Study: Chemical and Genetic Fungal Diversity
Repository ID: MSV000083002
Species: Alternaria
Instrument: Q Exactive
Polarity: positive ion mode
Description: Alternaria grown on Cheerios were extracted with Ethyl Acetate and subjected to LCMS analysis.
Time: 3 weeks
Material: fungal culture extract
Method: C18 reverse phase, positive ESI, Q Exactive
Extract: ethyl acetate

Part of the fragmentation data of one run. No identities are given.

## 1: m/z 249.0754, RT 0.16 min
67.054 212
69.070 124
81.070 312
83.085 152
95.085 371
109.101 211
133.101 145
137.060 128
147.080 212
151.039 171
161.059 177
175.075 331
177.090 320
189.054 145
193.049 378
193.122 155
203.070 438
205.086 760
221.046 310
221.080 999
231.065 497
249.074 584

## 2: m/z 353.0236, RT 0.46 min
56.965 26
62.982 41
127.039 19
137.023 53
167.001 75
185.012 174
192.980 19
198.997 999
200.001 35
203.022 32
210.991 206
229.001 182
245.039 18
279.053 18
289.029 17
333.017 25
335.044 24

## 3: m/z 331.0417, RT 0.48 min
57.070 28
67.054 12
71.085 15
81.070 14
95.085 33
105.070 121
109.101 15
116.106 12
127.039 12
136.061 12
137.023 26
177.015 999
178.019 31
185.012 36
210.991 54
229.001 52
261.061 60
279.071 26
286.058 11
291.065 14
308.900 14
309.017 12

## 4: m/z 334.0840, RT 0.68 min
70.079 37
70.083 15
109.028 52
135.080 16
158.974 115
176.984 47
177.016 17
225.019 14
252.030 65
257.080 39
270.042 802
271.046 65
275.971 31
288.052 990
289.056 83
293.058 999
293.982 51
294.039 54
294.062 73
311.015 15
311.068 301
334.083 80

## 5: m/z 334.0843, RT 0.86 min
158.974 126
176.984 80
177.015 26
224.036 29
225.021 65
243.030 53
243.053 38
252.030 83
253.015 27
257.080 27
270.042 839
271.022 21
271.048 63
288.052 999
289.059 110
293.058 847
294.041 97
294.065 48
307.070 27
311.068 258
312.074 26
334.086 59

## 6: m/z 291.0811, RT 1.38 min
81.033 16
81.070 28
90.976 150
93.070 16
95.085 32
121.101 17
123.080 20
193.049 14
203.069 31
217.085 39
223.094 999
224.000 16
224.097 63
227.068 15
229.086 37
245.078 143
263.087 59
267.990 28
271.075 22
273.075 47
289.086 66
291.084 67

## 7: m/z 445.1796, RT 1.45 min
121.101 35
165.091 49
183.101 37
201.034 49
201.111 39
243.080 271
245.076 33
256.050 39
261.092 84
263.038 21
281.049 37
305.059 20
321.126 21
345.162 37
347.105 188
361.156 39
363.173 59
365.117 40
389.153 137
407.163 230
425.174 999
426.176 153

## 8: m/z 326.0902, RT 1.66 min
81.033 31
84.959 39
121.101 31
165.090 31
183.101 36
215.022 33
229.091 43
239.058 245
257.047 57
257.069 962
258.072 54
275.080 679
276.083 35
280.086 34
285.042 46
285.065 548
286.069 32
293.090 72
303.074 999
304.077 63
321.085 48
326.090 65

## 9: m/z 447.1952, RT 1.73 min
62.982 70
121.101 18
149.095 18
229.081 227
230.084 20
245.076 31
247.091 999
248.095 76
257.070 25
263.037 45
265.055 39
281.050 27
387.093 15
409.178 56
411.125 39
428.147 13
429.137 192
430.139 35

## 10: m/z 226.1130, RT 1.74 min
81.070 38
89.023 42
110.060 999
120.044 39
151.072 313
161.969 39
162.007 54
163.072 84
165.088 420
167.070 563
172.039 781
173.042 42
180.065 74
183.065 43
184.096 79
190.049 726
191.052 39
195.098 91
207.098 54
208.060 537
209.064 49
226.113 990

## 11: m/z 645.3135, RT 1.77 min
223.064 44
239.057 11
241.074 272
257.070 53
258.072 13
259.085 258
260.089 12
275.081 28
277.096 56
387.146 14
388.150 30
389.163 999
390.166 150
405.159 47
406.165 49
407.173 614
408.176 91
425.185 181
430.189 30
442.182 16
443.194 216
444.197 31

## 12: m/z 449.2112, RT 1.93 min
62.982 74
79.054 10
93.070 16
121.101 18
149.096 45
229.081 217
230.084 16
247.091 999
248.095 73
265.054 82
413.143 109
414.145 25
431.153 99

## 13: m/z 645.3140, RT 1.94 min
223.063 59
241.074 363
242.078 16
257.070 36
259.085 372
260.088 17
269.068 13
277.095 62
345.174 30
387.149 10
389.163 999
390.166 113
405.158 14
407.173 604
408.175 53
425.185 179
426.190 13
443.194 250
444.198 32
629.344 10

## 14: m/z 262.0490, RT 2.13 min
90.976 43
105.069 28
151.073 38
156.011 21
161.132 31
163.073 27
177.091 146
178.094 26
181.083 33
187.075 37
198.006 24
205.085 144
206.088 27
215.070 28
216.017 85
217.049 22
217.085 69
219.065 59
221.078 999
222.081 36
233.081 29
243.063 37

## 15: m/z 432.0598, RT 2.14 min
54.991 12
61.061 13
101.908 15
122.959 14
154.971 17
212.070 16
213.078 162
214.084 30
214.107 62
215.111 56
221.078 21
241.073 66
272.078 18
283.109 17
385.052 999
386.055 290
387.048 138
413.047 490
414.049 160
415.044 103
432.061 101

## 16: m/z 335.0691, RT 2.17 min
135.080 56
158.973 96
176.984 65
225.020 153
229.959 49
243.031 100
252.030 82
253.014 85
257.080 57
270.042 666
271.048 116
272.079 64
288.052 796
289.059 152
293.057 999
294.036 423
294.066 88
295.046 35
311.068 294
312.051 81
312.075 38
335.072 302

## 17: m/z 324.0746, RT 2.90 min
62.060 19
81.070 11
157.050 20
169.017 15
187.028 17
199.096 21
213.007 15
231.017 31
237.042 56
255.053 155
256.057 12
273.064 999
274.067 49
277.055 17
278.069 25
283.048 138
291.074 304
292.078 20
296.080 81
301.059 224
302.064 13
324.074 41

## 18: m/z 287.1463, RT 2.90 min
55.030 11
69.033 30
113.059 450
114.063 13
151.072 199
163.072 999
164.077 31
165.054 24
165.088 59
177.088 22
181.083 263
195.098 129
207.098 12
225.109 130
228.065 13
247.091 13
270.075 15

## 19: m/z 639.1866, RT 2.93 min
279.034 94
355.064 76
357.007 43
375.019 31
381.042 37
399.054 281
400.058 39
413.107 65
416.071 39
417.065 494
418.067 58
441.101 59
458.119 39
459.112 541
460.114 70
493.097 40
555.096 93
579.133 24
596.149 34
597.143 506
598.146 100
639.190 999

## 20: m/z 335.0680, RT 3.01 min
120.057 167
121.065 43
123.117 34
135.080 122
166.979 32
184.989 28
200.984 51
208.005 65
225.020 425
226.022 30
228.979 43
243.031 275
251.995 88
253.015 171
266.047 56
270.005 28
271.026 138
289.036 136
294.042 999
295.044 88
312.052 208
335.069 96

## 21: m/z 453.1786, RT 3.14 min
84.959 115
102.970 33
120.980 21
211.064 16
223.063 68
229.074 17
241.074 208
257.069 28
259.085 304
260.088 20
264.090 14
269.069 569
270.073 35
277.095 38
287.079 999
288.083 68
305.090 45
306.044 14
310.095 127
389.162 77
407.173 75
453.177 82

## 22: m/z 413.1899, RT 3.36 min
81.070 12
97.028 13
121.101 11
123.117 19
139.051 22
149.096 12
163.073 16
182.118 17
195.100 11
213.095 33
214.107 36
229.102 10
245.096 190
246.099 12
296.144 39
349.194 51
393.184 999
394.188 144

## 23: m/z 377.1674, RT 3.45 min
81.070 9
124.000 9
151.072 23
153.088 9
163.072 20
165.088 32
177.089 11
179.067 11
181.083 10
193.083 17
195.037 205
195.098 24
196.040 9
205.119 35
207.099 17
223.093 14
288.120 15
289.115 14
306.130 178
307.133 19
335.156 9
377.167 999

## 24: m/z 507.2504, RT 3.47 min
81.033 10
151.073 12
163.072 37
165.087 19
177.088 57
202.180 14
205.080 28
207.099 27
249.106 999
250.109 48
261.107 21
281.133 171
282.135 11
293.133 71
309.128 27
323.048 11
325.158 41
337.159 105
443.160 10
475.223 14
489.099 14
507.249 185

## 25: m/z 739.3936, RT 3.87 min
221.114 16
274.141 41
292.151 124
293.156 11
337.159 240
338.162 19
363.188 999
364.191 106
399.196 18

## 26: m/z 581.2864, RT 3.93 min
165.088 22
173.054 32
195.099 32
205.080 104
207.099 24
217.080 213
237.106 69
249.107 819
250.109 44
261.107 349
281.132 44
293.133 561
294.135 34
325.159 243
337.159 999
338.161 84
369.184 34
487.223 140
519.250 535
520.252 70
551.277 457
552.279 54

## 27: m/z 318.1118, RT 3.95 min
161.096 10
211.064 20
229.074 27
236.058 39
254.069 130
272.080 999
273.084 64
277.085 43
278.050 14
290.091 255
291.094 17
295.096 173
296.099 14
313.106 17
318.111 22

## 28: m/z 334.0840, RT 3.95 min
81.070 29
158.974 92
161.096 15
163.072 59
171.028 14
176.984 46
197.044 16
224.036 17
239.125 14
252.030 68
270.042 712
271.045 56
288.052 748
289.055 57
293.058 999
293.171 70
294.060 92
299.127 47
311.068 196
312.071 20
317.137 65
334.084 185

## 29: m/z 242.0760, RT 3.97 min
69.070 31
81.070 42
93.070 26
95.085 34
107.085 30
121.101 39
135.080 23
137.095 25
144.055 36
153.091 61
154.094 40
155.096 59
165.091 25
181.085 29
182.091 24
183.089 50
199.115 235
200.117 932
201.120 114
223.132 97
224.135 25
242.076 999

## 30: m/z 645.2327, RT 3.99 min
180.101 11
278.982 23
280.049 14
293.992 11
334.996 22
336.003 168
337.006 16
345.016 65
346.019 10
350.055 29
363.026 14
374.055 45
391.063 12
392.065 999
393.068 106
419.088 18
448.128 770
449.131 89

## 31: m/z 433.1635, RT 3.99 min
120.065 23
143.081 39
150.091 70
165.088 43
173.054 30
195.098 23
198.112 28
211.063 24
229.074 48
236.058 36
254.069 118
272.080 999
273.084 63
290.091 284
295.096 118
336.003 44
345.016 30
371.106 136
378.049 57
392.065 136
401.191 29
433.164 717

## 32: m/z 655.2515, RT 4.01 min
81.033 35
163.073 66
177.088 111
180.102 51
207.098 68
272.080 39
278.050 279
279.052 72
337.159 107
362.070 48
439.134 107
440.138 59
457.144 999
457.202 221
458.147 512
459.143 132
489.228 55
501.228 72
581.250 43
636.236 40
637.237 43
655.251 227

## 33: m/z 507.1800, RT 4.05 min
177.088 42
185.054 23
207.099 33
221.042 24
261.107 999
262.109 53
309.105 13
323.143 83
339.080 27
383.106 294
384.109 32
385.121 20
385.160 11
415.133 769
416.136 81
445.143 272
446.146 28
459.159 164
460.161 18
477.170 16

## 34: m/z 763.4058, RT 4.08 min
183.075 27
220.094 33
249.106 27
261.106 14
267.132 13
288.157 10
304.151 11
309.142 175
392.066 13
393.198 999
394.202 122

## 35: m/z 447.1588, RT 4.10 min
159.005 22
163.072 56
165.088 577
195.098 470
196.102 23
217.080 58
221.042 50
249.106 999
250.109 58
268.080 25
281.133 27
293.133 76
309.130 23
328.124 24
336.003 77
341.133 22
345.016 34
350.055 23
373.158 159
392.065 337
415.132 58
447.158 681

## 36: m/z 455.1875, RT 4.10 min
109.028 108
137.023 51
151.072 45
163.072 999
165.088 76
167.034 48
177.088 240
195.099 128
207.098 88
209.114 61
225.109 248
239.125 115
255.098 47
299.088 76
317.099 78
329.098 383
330.101 40
331.114 95
347.109 87
361.124 588
362.127 67
393.149 48

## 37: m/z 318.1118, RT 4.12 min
109.028 21
111.044 11
139.039 18
151.072 66
163.072 17
165.088 50
167.034 22
186.074 11
211.064 17
229.074 30
236.057 38
254.069 117
272.080 999
273.084 63
277.085 33
278.050 30
287.088 34
290.090 300
291.094 20
295.096 169
296.099 13
313.106 22

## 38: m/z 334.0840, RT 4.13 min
158.974 85
161.096 25
163.072 19
176.984 48
224.036 16
252.030 75
270.042 645
271.045 46
273.076 35
288.052 707
289.055 54
293.058 999
293.169 44
294.061 82
311.068 238
312.071 24
317.137 18
334.084 221

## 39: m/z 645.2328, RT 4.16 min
83.049 47
109.064 16
111.044 46
153.054 16
165.088 22
195.098 20
280.050 15
334.995 22
336.003 183
337.005 15
345.016 68
350.055 30
363.027 15
374.055 54
392.065 999
393.068 99
419.090 19
448.128 758
449.132 88
483.181 18
585.214 78
645.234 213

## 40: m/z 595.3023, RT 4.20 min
177.088 34
207.098 22
249.107 340
250.109 15
261.106 14
337.159 999
338.161 77
369.185 414
370.188 34
397.179 96
429.206 13
595.303 205

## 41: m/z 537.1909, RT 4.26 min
177.087 30
207.099 27
261.107 59
272.080 56
290.090 22
291.117 999
292.119 60
337.158 20
353.154 63
354.157 17
383.106 19
385.123 19
405.208 17
413.117 17
415.131 80
445.143 688
446.146 65
475.153 154
476.156 19
489.168 66
505.239 23
507.180 16

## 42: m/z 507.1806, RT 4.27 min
163.072 461
177.088 150
187.070 139
207.099 102
209.114 98
217.080 598
221.042 130
249.106 207
261.106 527
272.080 86
279.117 236
323.143 437
383.106 247
385.121 379
392.066 165
415.132 999
416.134 114
445.143 479
448.127 124
459.158 363
477.169 760
478.172 105

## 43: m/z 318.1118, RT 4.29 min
170.060 24
186.054 23
200.071 21
211.063 19
212.070 16
214.049 22
228.065 40
229.074 31
236.058 35
254.069 119
256.060 28
258.075 26
272.080 999
273.082 73
274.071 101
277.085 43
278.050 31
290.090 275
291.097 27
295.096 198
296.099 17
313.107 19

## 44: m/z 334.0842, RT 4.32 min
81.070 24
95.085 23
107.085 21
158.974 91
161.096 19
163.072 28
176.984 44
211.111 31
224.037 20
252.030 72
270.042 660
271.046 42
273.100 33
288.052 774
289.056 59
293.058 999
293.170 32
294.062 99
311.068 254
312.072 18
317.081 24
334.084 243

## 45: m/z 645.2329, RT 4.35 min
180.101 15
215.127 13
278.982 18
280.050 15
334.994 21
336.003 176
337.006 14
345.016 68
350.057 23
363.025 12
374.054 40
390.068 11
391.065 14
392.065 999
393.068 111
419.091 22
448.128 783
449.131 110
512.034 18
568.099 29
603.117 12
604.122 40

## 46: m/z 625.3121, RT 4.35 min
177.088 57
207.099 70
217.080 393
249.107 999
250.109 50
261.107 258
283.151 29
293.133 117
325.158 22
337.159 937
338.162 67
367.169 122
369.185 340
370.186 30
399.196 51
531.250 131
532.256 21
563.276 651
564.278 84
595.302 283
596.305 49
625.318 45

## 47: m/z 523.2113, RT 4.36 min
161.020 41
177.088 20
207.098 22
261.106 545
262.109 29
293.132 26
323.143 34
337.159 999
338.161 75
461.174 770
462.177 78
493.245 15

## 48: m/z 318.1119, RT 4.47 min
95.085 26
109.101 46
128.107 34
134.096 263
135.100 34
153.018 33
229.074 31
236.057 36
254.069 131
259.059 659
272.080 999
273.083 66
277.086 45
277.177 838
278.180 61
287.038 73
290.090 276
295.096 202
296.043 59
301.214 25
313.107 23
315.016 35

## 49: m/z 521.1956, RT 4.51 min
177.088 206
207.098 164
221.041 52
261.106 388
262.109 17
283.150 19
293.133 22
321.129 15
337.158 981
338.161 68
385.158 91
429.148 13
459.158 999
460.161 107
491.184 217
492.188 24
521.195 22

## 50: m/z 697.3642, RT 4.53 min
163.036 37
203.104 85
235.129 15
288.156 31
306.167 27
343.150 405
344.154 47
377.204 999
378.207 118

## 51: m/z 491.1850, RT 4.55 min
163.072 95
177.088 38
239.125 38
254.981 47
261.106 51
293.133 449
309.106 73
325.158 94
337.158 750
338.161 53
341.132 35
385.159 82
392.065 65
393.068 205
394.070 64
399.137 47
417.185 501
418.188 54
429.147 71
449.131 170
450.132 59
491.185 999

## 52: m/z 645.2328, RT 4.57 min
163.073 16
165.088 24
177.088 17
249.106 16
278.983 18
334.995 32
336.003 181
337.006 14
345.015 63
350.055 28
363.027 20
374.055 45
392.065 999
393.068 90
417.184 41
419.088 18
448.128 581
449.130 68
449.207 17
461.209 41
583.212 17
615.236 36

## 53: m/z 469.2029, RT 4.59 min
109.028 125
137.023 51
163.072 999
165.088 58
169.049 63
177.088 322
195.099 73
207.098 97
209.114 100
239.125 214
255.098 72
299.088 92
301.104 51
329.098 412
330.102 47
331.114 124
343.114 54
361.124 612
362.127 71
373.124 57
405.149 83
437.176 85

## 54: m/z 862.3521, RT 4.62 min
278.981 12
334.008 31
334.995 15
336.003 113
345.016 43
350.055 17
374.055 37
390.070 224
391.071 35
392.065 884
393.068 100
419.090 18
422.173 12
439.230 64
440.232 21
446.132 246
447.137 39
448.128 999
449.130 138
489.154 17
622.196 21
665.260 37

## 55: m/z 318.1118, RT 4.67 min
81.070 16
95.085 19
107.085 35
161.096 17
163.073 19
163.111 25
211.063 20
229.074 23
236.058 33
254.069 111
255.031 28
272.080 999
273.041 25
273.083 67
277.086 45
278.047 99
290.091 300
291.096 31
295.096 231
296.099 22
313.106 27
318.113 36

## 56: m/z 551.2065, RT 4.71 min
177.088 42
207.098 39
261.106 16
291.117 78
305.132 74
307.148 26
337.159 50
367.169 999
368.172 81
415.172 11
459.155 16
489.169 161
490.172 20
521.195 326
522.199 40
551.206 16

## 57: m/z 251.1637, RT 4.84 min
55.054 219
59.049 236
69.070 230
81.070 276
83.049 189
93.070 345
95.085 523
97.101 569
107.085 393
109.101 528
121.101 253
123.080 591
125.096 441
135.080 360
137.096 244
145.101 223
177.091 229
187.148 204
191.070 341
215.142 300
233.153 999
251.161 830

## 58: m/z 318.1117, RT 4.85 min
81.070 18
95.049 15
145.101 15
163.111 20
211.064 23
229.074 28
236.058 36
254.069 107
255.031 30
258.145 16
272.080 999
273.041 32
273.084 59
277.085 53
277.176 18
278.047 119
290.090 289
291.095 22
295.096 231
296.099 21
313.106 34
318.111 43

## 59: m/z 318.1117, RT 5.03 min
95.085 16
109.101 16
129.054 33
144.056 25
147.117 15
159.044 34
163.072 21
175.039 25
229.074 29
236.057 40
254.069 113
272.080 999
273.084 49
277.086 47
278.048 20
290.091 317
291.099 49
295.096 240
296.100 20
301.085 22
313.107 43
318.116 35

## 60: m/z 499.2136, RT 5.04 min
109.028 178
137.023 91
163.072 576
167.033 94
177.088 999
178.092 39
207.098 357
255.098 110
271.093 56
285.109 52
299.088 165
301.104 69
329.098 637
330.101 61
331.114 51
343.114 99
361.124 292
373.124 59
375.140 160
405.150 617
406.153 69
423.161 55

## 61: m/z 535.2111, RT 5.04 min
177.088 303
207.098 259
208.101 11
253.140 15
261.107 18
283.151 73
293.133 10
337.158 999
338.161 63
356.130 11
369.185 34
381.184 11
397.181 26
416.176 22
429.187 12
461.211 98
507.217 10
535.211 707

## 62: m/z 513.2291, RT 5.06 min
109.028 178
137.023 84
139.039 38
163.072 396
167.033 101
177.088 999
207.098 325
255.098 109
271.094 52
285.108 53
299.088 164
301.104 68
329.098 722
330.101 64
343.114 145
345.129 46
373.125 104
375.140 248
405.150 868
406.153 103
423.161 53
481.202 36

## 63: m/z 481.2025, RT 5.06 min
109.028 236
121.028 39
137.023 84
139.039 38
163.072 390
167.033 80
177.088 999
178.092 44
207.098 239
255.098 105
271.093 40
285.109 56
299.088 135
301.104 66
329.098 436
330.101 42
343.114 180
345.129 35
373.124 155
375.140 156
405.151 219
481.203 130
